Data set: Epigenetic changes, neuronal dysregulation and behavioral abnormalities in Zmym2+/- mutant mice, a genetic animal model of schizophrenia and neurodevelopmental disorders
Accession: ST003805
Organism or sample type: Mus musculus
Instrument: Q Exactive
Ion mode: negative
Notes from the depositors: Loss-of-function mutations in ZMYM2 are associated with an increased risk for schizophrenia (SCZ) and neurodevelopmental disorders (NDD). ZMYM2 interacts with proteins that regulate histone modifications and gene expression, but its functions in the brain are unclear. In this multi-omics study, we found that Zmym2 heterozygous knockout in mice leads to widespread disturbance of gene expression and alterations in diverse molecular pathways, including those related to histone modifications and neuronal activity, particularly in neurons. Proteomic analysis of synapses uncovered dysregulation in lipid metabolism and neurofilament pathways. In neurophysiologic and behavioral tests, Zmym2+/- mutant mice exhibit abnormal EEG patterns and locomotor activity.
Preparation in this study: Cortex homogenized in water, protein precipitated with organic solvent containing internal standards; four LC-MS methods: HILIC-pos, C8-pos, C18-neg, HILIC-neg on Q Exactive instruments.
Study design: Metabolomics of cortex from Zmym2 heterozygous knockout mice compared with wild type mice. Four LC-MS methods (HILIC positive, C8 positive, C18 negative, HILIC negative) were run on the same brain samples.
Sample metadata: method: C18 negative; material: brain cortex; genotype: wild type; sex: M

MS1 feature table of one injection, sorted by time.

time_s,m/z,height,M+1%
49,672.911,7.5e5,-
49,587.018,7.2e5,-
49,261.037,6.8e5,-
49,593.088,6.5e5,-
49,405.044,5.1e5,-
49,388.878,5.0e5,-
49,252.966,4.6e5,-
49,503.056,4.5e5,-
49,426.908,4.2e5,-
49,452.052,4.1e5,-
49,75.329,4.0e5,-
49,112.012,3.9e5,-
49,116.971,3.0e5,-
49,326.979,2.5e6,-
49,98.956,2.4e6,-
49,574.934,2.3e6,-
49,134.976,6.7e5,-
49,801.818,5.6e5,-
49,537.896,5.4e5,-
49,608.835,5.2e5,-
49,535.036,5.0e5,-
49,268.971,4.3e5,-
49,688.879,4.2e5,-
49,394.955,3.6e5,-
49,605.863,6.4e5,-
49,291.037,6.3e5,-
49,98.964,6.1e5,-
49,328.993,5.3e5,-
49,232.902,3.3e5,-
49,144.002,3.1e5,-
49,288.987,8.6e5,-
49,164.072,3.5e5,-
50,378.971,5.1e5,-
50,336.887,5.0e5,-
50,535.117,1.3e6,26
50,281.015,1.0e6,-
50,608.077,6.0e5,-
50,248.973,5.7e5,-
50,420.021,4.6e5,-
50,297.070,3.8e5,-
50,247.857,3.8e5,-
50,145.062,3.6e5,-
50,590.900,3.6e5,-
50,108.020,3.0e5,-
50,274.104,1.5e6,-
50,322.044,1.1e6,-
50,305.570,7.9e5,-
50,566.105,7.6e5,-
50,216.919,6.8e5,-
50,288.083,6.2e5,-
50,373.054,6.1e5,-
50,254.015,6.1e5,-
50,257.078,5.8e5,-
50,345.023,5.5e5,-
50,476.074,4.7e5,-
50,395.047,3.9e5,-
50,536.095,3.4e5,-
50,829.081,3.4e5,-
50,373.065,1.0e6,-
50,233.007,9.8e5,-
50,633.127,8.8e5,-
50,807.098,6.9e5,-
50,251.989,5.4e5,-
50,272.088,5.3e5,-
50,404.043,5.1e5,-
50,736.159,4.4e5,-
50,333.094,4.3e5,-
50,233.047,3.9e5,-
50,236.023,3.0e5,-
51,195.051,1.5e6,-
51,281.051,8.8e5,-
51,263.041,8.0e5,-
51,75.008,6.9e5,-
51,304.079,6.7e5,-
51,302.533,6.2e5,-
51,505.107,6.1e5,-
51,208.983,5.2e5,-
51,293.990,4.9e5,-
51,781.141,4.6e5,-
51,343.007,3.7e5,-
51,368.059,2.9e5,-
51,145.014,2.0e6,-
51,445.086,9.1e5,-
51,105.019,7.9e5,-
51,304.061,4.4e5,-
51,189.004,3.4e5,-
51,165.040,1.1e6,-
51,261.072,6.9e5,-
51,133.020,6.4e5,-
51,391.976,5.8e5,-
51,366.020,4.6e5,-
51,231.894,4.1e5,-
51,72.993,4.1e5,-
51,133.010,3.7e5,-
51,841.163,2.9e5,-
51,116.928,1.6e6,-
51,302.099,3.9e5,-
51,338.066,3.8e5,-
51,350.109,2.9e5,-
52,478.096,2.0e6,-
52,361.018,1.6e6,-
52,538.117,1.2e6,-
52,96.979,1.1e6,-
52,393.044,1.1e6,-
52,599.017,6.7e5,-
52,133.009,6.2e5,-
52,646.954,5.9e5,-
52,96.957,5.4e5,-
52,587.017,5.2e5,-
52,354.983,4.5e5,-
52,130.022,4.4e5,-
52,231.062,3.6e5,-
52,210.033,2.9e5,-
52,358.002,2.6e6,-
52,568.127,2.4e6,23
52,96.965,1.7e6,-
52,169.994,1.7e6,-
52,431.036,1.3e6,-
52,196.894,1.2e6,-
52,303.012,1.1e6,-
52,526.996,1.0e6,-
52,462.921,1.0e6,-
52,421.038,9.9e5,-
52,379.028,9.7e5,-
52,101.024,8.2e5,-
52,530.067,7.4e5,-
52,579.072,7.2e5,-
52,435.073,6.5e5,-
52,97.098,5.5e5,-
52,348.043,5.2e5,-
52,363.033,4.9e5,-
52,417.855,4.2e5,-
52,292.914,4.0e5,-
52,259.064,3.6e5,-
52,341.907,3.6e5,-
52,549.062,2.4e6,22
52,211.001,2.3e6,-
52,417.020,2.0e6,-
52,398.025,2.0e6,-
52,461.047,1.8e6,-
52,96.979,1.6e6,-
52,560.078,1.5e6,-
52,323.028,1.1e6,-
52,359.003,1.1e6,-
52,178.884,8.4e5,-
52,174.063,8.4e5,-
52,371.014,8.2e5,-
52,541.033,6.9e5,-
52,439.049,6.3e5,-
52,170.995,6.2e5,-
52,320.977,5.8e5,-
52,504.052,5.7e5,-
52,192.990,5.1e5,-
52,511.022,4.5e5,-
52,396.970,4.5e5,-
53,174.032,2.2e6,-
53,152.996,2.0e6,-
53,424.965,1.9e6,-
53,241.012,1.8e6,-
53,243.027,1.8e6,-
53,307.007,1.4e6,-
53,436.965,1.0e6,-
53,298.023,9.6e5,-
53,469.060,9.0e5,-
53,525.019,7.5e5,-
53,341.004,6.5e5,-
53,96.955,6.1e5,-
53,96.984,5.9e5,-
53,496.986,5.9e5,-
53,560.896,5.5e5,-
53,522.941,5.5e5,-
53,103.004,5.3e5,-
53,334.062,5.3e5,-
53,515.832,5.3e5,-
53,287.052,5.1e5,-
53,213.017,3.7e5,-
53,173.979,3.5e5,-
53,387.010,2.4e6,-
53,284.978,2.4e6,-
53,226.996,1.8e6,-
53,110.985,1.4e6,-
53,298.993,1.3e6,-
53,336.016,1.2e6,-
53,275.017,1.1e6,-
53,470.046,1.0e6,-
53,85.029,9.8e5,-
53,451.002,9.7e5,-
53,258.038,9.2e5,-
53,80.963,9.0e5,-
53,536.068,6.4e5,-
53,183.886,6.4e5,-
53,97.974,6.1e5,-
53,96.995,5.4e5,-
53,194.955,5.2e5,-
53,296.978,5.2e5,-
53,401.025,5.1e5,-
53,328.931,5.0e5,-
53,176.940,5.0e5,-
53,503.056,4.9e5,-
53,415.004,4.6e5,-
